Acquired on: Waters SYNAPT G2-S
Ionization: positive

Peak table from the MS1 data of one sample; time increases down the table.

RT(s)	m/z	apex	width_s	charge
570	513.304	5.9e2	2	-
572	446.262	1.6e3	14	-
576	492.274	1.1e3	4	1
576	491.272	3.2e3	26	-
579	291.134	6.2e2	6	-
579	274.175	6.2e2	4	-
581	514.286	5.3e2	1	-
586	492.276	7.7e2	5	-
586	448.250	7.7e2	4	-
588	513.303	5.7e2	7	1
589	503.271	5.2e2	3	-
591	492.272	8.2e2	2	-
591	331.209	8.6e2	4	-
591	325.209	5.8e2	3	-
591	634.309	6.2e2	4	-
591	558.315	5.7e2	1	-
592	492.276	7.3e2	2	-
594	571.304	5.5e2	1	-
594	325.155	5.2e2	1	-
596	244.639	5.4e2	2	-
596	558.313	6.3e2	4	-
598	514.286	6.1e2	3	1
600	491.268	7.1e2	1	-
612	448.245	5.4e2	2	-
612	325.208	7.1e2	1	-
612	558.312	6.4e2	2	-
612	492.274	5.4e2	2	-
613	447.248	1.4e3	2	1
616	634.311	6.0e2	5	-
617	514.287	7.5e2	4	-
618	244.641	5.4e2	2	-
618	274.176	6.6e2	1	-
619	558.311	5.8e2	2	-
619	325.208	5.2e2	4	-
619	331.211	7.5e2	2	-
620	448.251	5.9e2	2	-
621	513.302	5.8e2	1	-
624	446.262	9.1e2	4	1
624	558.313	6.3e2	6	1
624	514.286	5.7e2	5	1
626	291.133	7.4e2	1	-
626	244.640	5.3e2	2	-
627	634.314	6.2e2	2	1
628	447.246	1.5e3	29	-
629	634.309	6.7e2	2	-
629	331.209	8.3e2	3	2
630	325.209	6.7e2	5	1
631	558.318	5.5e2	2	-
632	448.245	5.7e2	2	-
633	491.272	1.2e3	1	-
633	558.311	6.4e2	2	-
638	514.288	5.5e2	8	-
638	558.314	5.7e2	7	1
642	291.133	5.8e2	2	-
643	331.711	5.3e2	1	-
647	514.287	5.4e2	2	-
651	244.638	5.5e2	2	-
651	331.709	5.3e2	1	-
651	446.262	9.7e2	5	-
654	446.262	7.4e2	3	-
655	331.209	1.0e3	2	-
655	244.640	5.3e2	1	-
655	291.133	5.5e2	9	-
656	514.286	5.9e2	3	-
658	331.214	5.3e2	1	-
661	447.249	1.0e3	1	-
661	514.288	6.9e2	8	-
662	446.262	8.5e2	8	1
662	274.176	5.8e2	4	-
662	558.312	5.6e2	2	-
665	491.267	7.4e2	1	-
667	308.705	6.1e2	1	-
668	446.261	7.9e2	3	-
671	274.176	5.5e2	1	-
674	513.302	5.4e2	2	-
678	491.272	8.0e2	3	1
678	325.209	5.8e2	1	-
678	514.288	7.7e2	2	-
682	331.710	7.6e2	1	-
683	446.261	8.4e2	5	-
684	308.705	5.1e2	2	-
686	291.134	6.8e2	5	-
687	447.247	1.1e3	5	1
688	331.710	6.7e2	1	-
688	291.137	6.9e2	1	-
691	514.292	5.6e2	1	-
694	308.704	7.0e2	1	-
697	331.209	1.0e3	6	-
698	291.134	6.3e2	7	-
701	446.262	8.9e2	14	-
707	491.271	7.3e2	4	-
709	308.704	5.1e2	1	-
714	291.133	5.5e2	3	-
714	448.248	6.4e2	1	-
715	491.271	6.7e2	8	-
720	291.134	6.4e2	1	1
721	331.711	5.9e2	1	-
726	446.261	1.1e3	5	-
730	491.271	9.1e2	7	-
731	342.717	5.2e2	1	2
